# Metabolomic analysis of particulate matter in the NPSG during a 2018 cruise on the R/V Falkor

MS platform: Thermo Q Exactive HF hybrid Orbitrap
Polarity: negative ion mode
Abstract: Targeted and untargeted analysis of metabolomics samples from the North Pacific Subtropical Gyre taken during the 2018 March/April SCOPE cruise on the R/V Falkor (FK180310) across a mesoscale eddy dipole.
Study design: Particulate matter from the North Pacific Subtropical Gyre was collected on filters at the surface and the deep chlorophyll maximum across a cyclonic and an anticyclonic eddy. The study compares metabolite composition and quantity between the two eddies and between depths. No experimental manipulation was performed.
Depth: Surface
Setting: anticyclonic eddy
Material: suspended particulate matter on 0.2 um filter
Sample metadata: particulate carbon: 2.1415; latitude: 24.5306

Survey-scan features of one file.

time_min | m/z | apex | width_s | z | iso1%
15.17 | 132.983 | 2.1e6 | 14 | - | -
15.20 | 94.979 | 1.9e6 | 14 | - | -
15.21 | 60.869 | 7.2e5 | 14 | - | -
15.26 | 60.983 | 1.0e6 | 12 | - | -
15.29 | 145.051 | 7.8e5 | 8 | - | -
15.35 | 100.984 | 1.1e6 | 4 | - | -
15.37 | 96.969 | 1.2e6 | 7 | - | -
15.44 | 145.051 | 8.5e5 | 5 | - | -
15.44 | 131.035 | 8.1e5 | 5 | - | -
15.47 | 94.979 | 1.6e6 | 4 | - | -
15.56 | 60.983 | 1.1e6 | 13 | - | -
15.62 | 94.979 | 1.7e6 | 9 | - | -
15.68 | 96.969 | 1.2e6 | 30 | - | -
15.73 | 60.983 | 1.1e6 | 25 | - | -
15.77 | 94.979 | 1.7e6 | 13 | - | -
15.85 | 100.984 | 9.4e5 | 4 | - | -
15.85 | 116.927 | 9.2e5 | 32 | - | -
15.93 | 74.993 | 8.6e6 | 362 | - | -
15.99 | 94.979 | 1.7e6 | 19 | - | -
16.00 | 100.984 | 2.3e6 | 4 | - | -
16.00 | 140.965 | 2.2e6 | 4 | 1 | 9
16.00 | 80.011 | 1.2e6 | 4 | - | -
16.00 | 156.942 | 7.4e5 | 4 | - | -
16.05 | 65.013 | 1.0e6 | 5 | - | -
16.06 | 91.029 | 1.1e6 | 7 | - | -
16.06 | 66.009 | 7.8e5 | 5 | - | -
16.08 | 106.040 | 8.4e6 | 6 | 1 | 5
16.08 | 107.035 | 3.4e6 | 6 | - | -
16.08 | 109.040 | 2.3e6 | 5 | - | -
16.08 | 83.024 | 2.3e6 | 7 | - | -
16.08 | 145.051 | 1.4e6 | 7 | - | -
16.08 | 76.990 | 1.4e6 | 247 | - | -
16.08 | 68.013 | 1.1e6 | 5 | - | -
16.08 | 148.051 | 1.1e6 | 6 | - | -
16.08 | 92.024 | 8.4e5 | 6 | - | -
16.08 | 122.035 | 8.0e5 | 7 | - | -
16.08 | 163.062 | 7.9e5 | 6 | - | -
16.08 | 134.035 | 7.6e5 | 6 | - | -
16.08 | 136.051 | 7.6e5 | 7 | - | -
16.08 | 82.029 | 7.1e5 | 7 | - | -
16.12 | 61.001 | 1.1e6 | 173 | - | -
16.17 | 132.983 | 2.3e6 | 59 | - | -
16.21 | 96.969 | 1.3e6 | 9 | - | -
16.23 | 140.965 | 1.5e6 | 4 | - | -
16.23 | 100.984 | 1.3e6 | 4 | - | -
16.26 | 60.983 | 1.0e6 | 25 | - | -
16.30 | 94.979 | 1.8e6 | 35 | - | -
16.32 | 75.993 | 1.3e6 | 349 | - | -
16.37 | 96.969 | 1.1e6 | 32 | - | -
16.50 | 106.040 | 6.9e6 | 13 | - | -
16.50 | 107.035 | 2.4e6 | 7 | - | -
16.50 | 132.056 | 1.6e6 | 8 | - | -
16.50 | 91.029 | 1.1e6 | 14 | - | -
16.50 | 145.051 | 1.0e6 | 10 | - | -
16.50 | 148.051 | 8.1e5 | 7 | - | -
16.52 | 122.035 | 8.2e5 | 6 | - | -
16.59 | 134.981 | 7.5e5 | 174 | 1 | 19
16.80 | 62.996 | 6.3e6 | 481 | - | -
16.80 | 61.001 | 8.6e5 | 5 | - | -
16.83 | 60.983 | 1.0e6 | 17 | - | -
16.94 | 96.969 | 1.1e6 | 8 | - | -
16.94 | 148.961 | 1.1e6 | 338 | - | -
17.02 | 100.984 | 2.8e6 | 4 | - | -
17.02 | 140.965 | 2.5e6 | 4 | - | -
17.02 | 80.011 | 1.2e6 | 4 | - | -
17.02 | 156.942 | 8.6e5 | 4 | - | -
17.05 | 96.959 | 2.3e6 | 6 | - | -
17.09 | 61.001 | 9.2e5 | 5 | - | -
17.12 | 60.982 | 7.6e5 | 11 | - | -
17.15 | 96.959 | 2.1e6 | 41 | - | -
17.15 | 145.051 | 9.0e5 | 4 | - | -
17.15 | 68.013 | 7.2e5 | 5 | - | -
17.26 | 94.979 | 1.6e6 | 32 | - | -
17.40 | 65.013 | 8.8e5 | 5 | - | -
17.40 | 148.051 | 7.4e5 | 6 | - | -
17.50 | 106.040 | 6.8e6 | 7 | - | -
17.50 | 107.035 | 2.6e6 | 7 | - | -
17.56 | 109.040 | 2.2e6 | 19 | - | -
17.56 | 122.035 | 7.8e5 | 7 | - | -
17.56 | 131.035 | 7.0e5 | 9 | - | -
17.71 | 60.869 | 7.0e5 | 5 | - | -
17.76 | 60.983 | 1.0e6 | 30 | - | -
17.83 | 60.983 | 9.3e5 | 7 | - | -
17.87 | 132.983 | 2.5e6 | 148 | - | -
17.88 | 132.056 | 1.4e6 | 12 | - | -
18.00 | 76.990 | 1.4e6 | 111 | - | -
18.08 | 94.979 | 1.6e6 | 46 | - | -
18.30 | 60.983 | 9.9e5 | 5 | - | -
18.33 | 90.970 | 4.5e6 | 358 | - | -
18.35 | 60.983 | 8.2e5 | 4 | - | -
18.52 | 107.035 | 2.4e6 | 14 | - | -
18.55 | 60.983 | 1.2e6 | 17 | - | -
18.58 | 94.979 | 1.4e6 | 13 | - | -
18.70 | 94.979 | 1.6e6 | 12 | - | -
18.79 | 60.983 | 1.1e6 | 19 | - | -
18.93 | 134.981 | 7.4e5 | 132 | - | -
18.94 | 107.035 | 2.7e6 | 25 | - | -
18.94 | 132.983 | 2.0e6 | 13 | - | -
18.94 | 136.051 | 8.7e5 | 15 | - | -
19.11 | 156.012 | 2.2e6 | 705 | - | -
19.14 | 180.957 | 1.6e6 | 4 | - | -
19.14 | 122.966 | 8.4e5 | 5 | - | -
19.21 | 132.983 | 2.0e6 | 6 | - | -
19.23 | 94.979 | 1.5e6 | 19 | - | -
19.34 | 66.009 | 8.2e5 | 4 | - | -
19.34 | 92.024 | 8.1e5 | 29 | - | -
19.34 | 82.029 | 7.9e5 | 54 | - | -
19.35 | 132.983 | 2.1e6 | 7 | - | -
19.43 | 94.979 | 1.5e6 | 12 | - | -
19.44 | 60.983 | 1.1e6 | 8 | - | -
19.46 | 132.983 | 1.8e6 | 15 | - | -
19.59 | 94.979 | 1.3e6 | 7 | - | -
19.65 | 109.040 | 3.1e6 | 38 | 1 | 8
19.65 | 83.024 | 2.9e6 | 18 | - | -
19.65 | 148.051 | 1.3e6 | 5 | 1 | 10
19.65 | 136.051 | 1.2e6 | 15 | - | -
19.65 | 122.035 | 1.2e6 | 7 | - | -
19.65 | 92.024 | 1.1e6 | 5 | - | -
19.65 | 107.024 | 8.5e5 | 4 | - | -
19.65 | 150.066 | 7.7e5 | 4 | - | -
19.65 | 66.009 | 7.4e5 | 12 | - | -
19.67 | 65.013 | 1.0e6 | 5 | - | -
19.78 | 120.056 | 8.8e5 | 38 | - | -
19.79 | 106.040 | 9.5e6 | 25 | - | -
19.79 | 107.035 | 3.4e6 | 7 | 1 | 4
19.79 | 132.056 | 2.0e6 | 15 | 1 | 9
19.79 | 145.051 | 1.3e6 | 7 | - | -
19.79 | 131.035 | 1.1e6 | 6 | - | -
19.79 | 163.062 | 9.9e5 | 18 | - | -
19.79 | 134.035 | 9.1e5 | 9 | - | -
19.79 | 121.051 | 8.5e5 | 9 | - | -
19.79 | 118.040 | 8.4e5 | 5 | - | -
19.79 | 105.045 | 8.2e5 | 14 | - | -
19.79 | 130.040 | 7.5e5 | 6 | - | -
19.81 | 140.965 | 3.3e6 | 26 | 1 | 15
19.82 | 156.942 | 1.4e6 | 30 | - | -
19.84 | 222.915 | 1.2e6 | 33 | - | -
19.88 | 180.957 | 5.5e6 | 40 | 1 | 13
19.90 | 246.930 | 5.0e6 | 49 | 1 | 14
19.90 | 94.979 | 1.3e6 | 101 | - | -
19.91 | 61.001 | 1.0e6 | 6 | - | -
19.97 | 106.040 | 4.8e6 | 5 | - | -
19.97 | 312.902 | 2.7e6 | 50 | 1 | 16
20.02 | 262.908 | 1.0e6 | 46 | - | -
20.02 | 328.879 | 8.9e5 | 50 | - | -
20.02 | 394.851 | 7.4e5 | 52 | - | -
20.03 | 352.894 | 2.3e6 | 64 | 1 | 19
20.03 | 286.923 | 1.9e6 | 46 | 1 | 17
20.05 | 418.867 | 2.4e6 | 61 | - | -
20.05 | 130.040 | 7.9e5 | 7 | - | -
20.05 | 150.066 | 7.4e5 | 5 | - | -
20.11 | 140.965 | 1.9e6 | 25 | - | -
20.11 | 291.895 | 9.1e5 | 67 | - | -
20.11 | 180.925 | 7.5e5 | 36 | - | -
20.12 | 524.831 | 1.4e6 | 45 | 1 | 18
20.14 | 106.040 | 9.1e6 | 15 | - | -
20.14 | 109.040 | 3.2e6 | 29 | - | -
20.14 | 122.035 | 1.3e6 | 4 | - | -
20.14 | 148.051 | 1.2e6 | 4 | - | -
20.14 | 131.035 | 1.1e6 | 4 | - | -
20.14 | 107.024 | 7.6e5 | 5 | - | -
20.17 | 378.873 | 1.2e6 | 42 | - | -
20.18 | 250.920 | 1.9e6 | 54 | - | -
20.18 | 357.386 | 8.9e5 | 34 | - | -
20.18 | 337.390 | 8.3e5 | 44 | - | -
20.20 | 283.906 | 1.7e6 | 45 | 2 | 25
20.20 | 65.013 | 1.2e6 | 8 | - | -
20.21 | 303.903 | 3.3e6 | 77 | 2 | 23
20.23 | 356.885 | 3.8e6 | 74 | - | -
20.23 | 568.811 | 1.1e6 | 46 | - | -
20.24 | 60.967 | 8.4e5 | 7 | - | -
20.26 | 336.889 | 3.6e6 | 55 | - | -
20.27 | 106.040 | 5.2e6 | 4 | - | -
20.27 | 61.001 | 1.3e6 | 81 | - | -
20.30 | 311.892 | 8.7e5 | 64 | - | -
20.32 | 60.983 | 1.2e6 | 32 | - | -
20.36 | 409.867 | 3.1e6 | 93 | 2 | 25
20.36 | 390.372 | 8.0e5 | 19 | - | -
20.38 | 344.877 | 1.1e6 | 75 | - | -
20.40 | 621.793 | 8.7e5 | 43 | - | -
20.45 | 462.850 | 2.2e6 | 87 | - | -
20.45 | 442.852 | 1.9e6 | 56 | - | -
20.48 | 364.873 | 9.9e5 | 70 | - | -
20.51 | 389.871 | 2.9e6 | 79 | - | -
20.54 | 61.115 | 7.1e5 | 5 | - | -
20.54 | 357.884 | 7.0e5 | 72 | - | -
20.60 | 450.841 | 8.2e5 | 58 | - | -
20.61 | 397.859 | 1.4e6 | 43 | - | -
20.64 | 310.878 | 3.7e6 | 53 | 1 | 6
20.66 | 628.771 | 1.8e6 | 58 | 1 | 24
20.66 | 178.933 | 1.7e6 | 46 | - | -
20.67 | 408.855 | 4.0e6 | 62 | - | -
20.67 | 66.009 | 7.9e5 | 5 | - | -
20.67 | 65.997 | 7.3e5 | 11 | - | -
20.69 | 350.870 | 3.7e6 | 54 | - | -
20.69 | 244.906 | 3.6e6 | 50 | - | -
20.69 | 204.913 | 2.2e6 | 46 | - | -
20.69 | 503.824 | 1.0e6 | 64 | - | -
20.69 | 500.825 | 7.2e5 | 35 | - | -
20.70 | 496.836 | 8.1e5 | 12 | - | -
20.71 | 61.996 | 8.7e5 | 493 | - | -
20.73 | 456.835 | 2.2e6 | 62 | - | -
20.73 | 60.983 | 1.2e6 | 9 | - | -
20.74 | 416.842 | 4.3e6 | 53 | - | -
20.74 | 522.806 | 1.9e6 | 59 | - | -
20.74 | 417.856 | 9.4e5 | 66 | - | -
20.74 | 609.789 | 7.1e5 | 51 | - | -
20.77 | 355.873 | 3.0e6 | 63 | 1 | 15
20.77 | 562.799 | 1.2e6 | 52 | - | -
20.79 | 375.869 | 2.6e6 | 63 | 1 | 12
20.79 | 734.735 | 7.8e5 | 33 | 1 | 39
20.83 | 410.867 | 7.8e5 | 34 | - | -
20.89 | 163.963 | 1.3e6 | 91 | - | -
20.91 | 515.831 | 1.8e6 | 86 | 1 | 29
20.91 | 840.699 | 1.2e6 | 66 | - | -
20.95 | 567.802 | 1.3e6 | 57 | - | -
20.98 | 620.784 | 1.5e6 | 59 | - | -
21.02 | 188.939 | 3.4e7 | 94 | 1 | 2
21.02 | 295.907 | 2.4e6 | 82 | - | -
21.02 | 145.983 | 1.2e6 | 97 | - | -
21.04 | 269.958 | 7.1e5 | 74 | - | -
21.05 | 60.008 | 2.7e6 | 50 | - | -
21.05 | 230.936 | 1.5e6 | 84 | - | -
21.05 | 164.963 | 1.0e6 | 91 | - | -
21.05 | 662.774 | 8.0e5 | 11 | - | -
21.07 | 96.987 | 3.9e6 | 74 | - | -
21.07 | 60.983 | 1.0e6 | 5 | - | -
21.11 | 106.040 | 8.2e6 | 38 | - | -
21.11 | 495.836 | 2.5e6 | 86 | - | -
21.11 | 122.035 | 8.2e5 | 6 | - | -
21.14 | 228.932 | 9.4e7 | 90 | - | -
21.14 | 162.959 | 9.0e7 | 93 | - | -
21.14 | 268.925 | 3.5e7 | 82 | - | -
21.14 | 312.914 | 6.4e6 | 73 | - | -
21.14 | 548.816 | 1.8e6 | 82 | - | -
21.14 | 296.908 | 1.1e6 | 72 | - | -
21.14 | 461.837 | 7.8e5 | 40 | - | -
21.14 | 309.951 | 7.1e5 | 68 | - | -
21.16 | 441.864 | 1.7e6 | 57 | - | -
21.16 | 693.762 | 1.0e6 | 56 | - | -
21.16 | 580.814 | 7.9e5 | 7 | - | -
21.20 | 378.886 | 2.8e6 | 62 | - | -
21.23 | 401.871 | 5.8e6 | 66 | 1 | 26
21.23 | 229.935 | 2.4e6 | 89 | - | -
21.23 | 61.001 | 1.1e6 | 43 | - | -
21.26 | 726.748 | 1.0e6 | 52 | - | -
21.26 | 614.801 | 9.0e5 | 37 | - | -
21.27 | 96.987 | 4.1e6 | 20 | - | -
21.27 | 825.729 | 1.8e6 | 28 | - | -
21.27 | 760.751 | 1.8e6 | 28 | 1 | 22
21.27 | 813.733 | 1.0e6 | 29 | - | -
21.27 | 772.746 | 9.6e5 | 28 | - | -
21.27 | 655.289 | 8.6e5 | 18 | - | -
21.29 | 754.082 | 1.6e6 | 18 | - | -
21.29 | 673.766 | 1.4e6 | 53 | - | -
21.29 | 633.795 | 9.6e5 | 19 | - | -
21.29 | 508.849 | 8.8e5 | 46 | - | -
21.30 | 348.887 | 2.4e6 | 39 | - | -
21.30 | 295.405 | 1.5e6 | 57 | - | -
21.32 | 106.040 | 8.7e6 | 5 | 1 | 5
21.32 | 91.029 | 1.5e6 | 17 | - | -
21.32 | 105.045 | 9.3e5 | 4 | - | -
21.32 | 120.056 | 8.2e5 | 4 | - | -
21.32 | 131.035 | 8.2e5 | 8 | - | -
21.32 | 118.040 | 7.9e5 | 4 | - | -
21.32 | 136.051 | 7.5e5 | 18 | - | -
21.33 | 546.825 | 1.3e7 | 57 | - | -
21.33 | 335.900 | 2.7e6 | 73 | - | -
21.33 | 468.855 | 2.4e6 | 57 | - | -
21.33 | 336.901 | 1.4e6 | 71 | - | -
21.36 | 559.815 | 1.1e7 | 35 | 1 | 11
21.36 | 453.850 | 5.5e6 | 39 | 1 | 7
21.36 | 666.281 | 1.7e6 | 28 | 2 | 74
21.36 | 560.316 | 1.7e6 | 28 | 2 | 74
21.36 | 128.979 | 1.2e6 | 33 | - | -
21.36 | 168.972 | 1.0e6 | 72 | - | -
21.38 | 400.868 | 1.1e8 | 66 | - | -
21.38 | 334.896 | 7.2e7 | 82 | - | -
21.38 | 294.904 | 6.5e7 | 82 | - | -
21.38 | 100.984 | 3.7e7 | 65 | - | -
21.38 | 612.797 | 3.3e7 | 39 | - | -
21.38 | 440.861 | 3.1e7 | 72 | - | -
21.38 | 718.761 | 1.2e7 | 27 | 1 | 13
21.38 | 685.775 | 7.5e6 | 27 | 1 | 12
21.38 | 632.792 | 7.5e6 | 27 | - | -
21.38 | 202.952 | 5.5e6 | 87 | - | -
21.38 | 738.757 | 4.9e6 | 27 | - | -
21.38 | 140.977 | 4.8e6 | 85 | - | -
21.38 | 401.370 | 4.8e6 | 39 | - | -
21.38 | 84.989 | 2.9e6 | 73 | - | -
21.38 | 652.789 | 2.7e6 | 40 | - | -
21.38 | 526.828 | 2.7e6 | 32 | - | -
21.38 | 368.884 | 2.6e6 | 39 | - | -
21.38 | 643.797 | 2.0e6 | 25 | - | -
21.38 | 683.440 | 2.0e6 | 24 | - | -
21.38 | 707.768 | 1.7e6 | 32 | - | -
21.38 | 640.779 | 1.2e6 | 26 | - | -
21.38 | 746.748 | 1.1e6 | 26 | - | -
21.38 | 547.828 | 1.0e6 | 40 | - | -
21.38 | 838.057 | 9.6e5 | 12 | - | -
21.38 | 826.731 | 9.6e5 | 28 | - | -
21.38 | 739.259 | 9.6e5 | 26 | - | -
21.38 | 792.243 | 7.7e5 | 19 | - | -
21.39 | 506.832 | 2.6e7 | 66 | 1 | 6
21.39 | 206.949 | 5.3e6 | 83 | - | -
21.39 | 362.891 | 4.1e6 | 72 | 1 | 5
21.39 | 150.961 | 1.8e6 | 92 | - | -
21.39 | 716.789 | 1.0e6 | 23 | - | -
21.39 | 60.983 | 8.6e5 | 5 | - | -
21.39 | 705.798 | 8.5e5 | 18 | - | -
21.41 | 122.966 | 2.6e7 | 97 | 1 | 2
21.41 | 166.957 | 1.7e7 | 96 | - | -
21.41 | 184.967 | 8.6e6 | 89 | - | -
21.41 | 402.884 | 3.1e6 | 66 | - | -
21.41 | 440.885 | 1.5e6 | 67 | - | -
21.41 | 230.947 | 1.3e6 | 65 | - | -
21.41 | 580.312 | 8.3e5 | 22 | - | -
21.41 | 381.880 | 8.3e5 | 28 | - | -
21.42 | 824.726 | 1.7e7 | 39 | - | -
21.42 | 665.779 | 9.5e6 | 27 | 1 | 13
21.42 | 484.851 | 7.4e6 | 66 | - | -
21.42 | 272.922 | 5.6e6 | 86 | - | -
21.42 | 791.740 | 3.7e6 | 28 | - | -
21.42 | 356.904 | 2.0e6 | 73 | - | -
21.42 | 696.776 | 2.0e6 | 19 | - | -
21.42 | 789.404 | 1.6e6 | 16 | - | -
21.42 | 877.708 | 1.3e6 | 19 | 1 | 28
21.42 | 686.277 | 1.3e6 | 29 | - | -
21.42 | 633.294 | 1.3e6 | 27 | - | -
21.42 | 758.750 | 1.3e6 | 28 | - | -
21.42 | 515.851 | 1.0e6 | 23 | - | -
21.42 | 442.866 | 7.6e5 | 37 | - | -
21.42 | 860.047 | 7.5e5 | 11 | - | -
21.42 | 587.797 | 7.3e5 | 8 | - | -
21.44 | 579.809 | 5.6e6 | 31 | - | -
21.44 | 654.788 | 4.0e6 | 27 | - | -
21.44 | 83.024 | 3.3e6 | 19 | - | -
21.44 | 613.800 | 2.9e6 | 39 | - | -
21.44 | 601.804 | 2.6e6 | 39 | - | -
21.44 | 613.298 | 1.7e6 | 32 | - | -
21.44 | 767.414 | 1.4e6 | 21 | - | -
21.44 | 122.035 | 8.5e5 | 15 | - | -
21.44 | 747.789 | 7.6e5 | 18 | - | -
21.44 | 752.759 | 7.3e5 | 10 | - | -
21.45 | 80.011 | 8.0e6 | 91 | - | -
21.45 | 190.954 | 5.2e6 | 89 | - | -
21.45 | 368.384 | 3.9e6 | 49 | - | -
21.45 | 431.868 | 2.2e6 | 32 | - | -
21.45 | 100.000 | 1.7e6 | 21 | - | -
21.45 | 473.860 | 1.4e6 | 20 | - | -
21.45 | 610.824 | 1.3e6 | 28 | - | -
21.45 | 674.801 | 1.3e6 | 15 | - | -
21.45 | 663.807 | 1.2e6 | 30 | - | -
21.45 | 462.869 | 1.2e6 | 49 | - | -
21.45 | 694.807 | 1.1e6 | 17 | - | -
21.45 | 652.816 | 8.1e5 | 18 | 2 | 44
21.45 | 574.820 | 8.0e5 | 41 | - | -
21.45 | 769.771 | 7.7e5 | 23 | - | -
21.45 | 866.715 | 7.6e5 | 16 | - | -
21.45 | 480.853 | 7.0e5 | 56 | - | -
21.46 | 367.882 | 4.3e7 | 54 | - | -
21.46 | 144.974 | 2.9e7 | 43 | 1 | 3
21.46 | 256.927 | 4.8e6 | 86 | - | -
21.46 | 771.743 | 4.6e6 | 27 | - | -
21.46 | 296.919 | 4.6e6 | 79 | 1 | 5
21.46 | 271.938 | 4.0e6 | 17 | 1 | 4
21.46 | 590.816 | 2.9e6 | 39 | - | -
21.46 | 389.876 | 2.3e6 | 20 | - | -
21.46 | 802.741 | 2.2e6 | 27 | - | -
21.46 | 568.834 | 2.2e6 | 28 | - | -
21.46 | 844.723 | 2.1e6 | 28 | - | -
21.46 | 621.818 | 1.9e6 | 28 | - | -
21.46 | 537.833 | 1.8e6 | 27 | - | -
21.46 | 526.845 | 1.1e6 | 29 | - | -
21.46 | 183.983 | 1.1e6 | 27 | - | -
21.48 | 347.886 | 4.7e7 | 57 | - | -
21.48 | 314.900 | 5.2e6 | 53 | 1 | 5
21.48 | 348.388 | 4.2e6 | 57 | - | -
21.48 | 417.895 | 2.2e6 | 13 | - | -
21.48 | 732.093 | 1.4e6 | 16 | - | -
21.48 | 245.958 | 1.3e6 | 11 | - | -
21.48 | 557.842 | 9.2e5 | 11 | - | -
21.48 | 724.773 | 9.0e5 | 12 | - | -
21.48 | 780.759 | 7.3e5 | 20 | - | -
21.49 | 62.996 | 5.1e6 | 3 | - | -
21.49 | 311.930 | 4.4e6 | 14 | - | -
21.49 | 60.008 | 4.0e6 | 21 | - | -
21.49 | 377.902 | 3.5e6 | 13 | - | -
21.49 | 205.965 | 2.5e6 | 20 | - | -
21.49 | 161.975 | 1.7e6 | 22 | - | -
21.49 | 719.263 | 1.4e6 | 29 | - | -
21.49 | 165.973 | 1.3e6 | 19 | - | -
21.49 | 269.928 | 9.5e5 | 80 | - | -
21.49 | 420.864 | 8.1e5 | 50 | - | -
21.49 | 124.000 | 7.5e5 | 33 | - | -
21.52 | 68.013 | 1.6e6 | 14 | - | -
21.52 | 98.024 | 8.0e5 | 4 | - | -
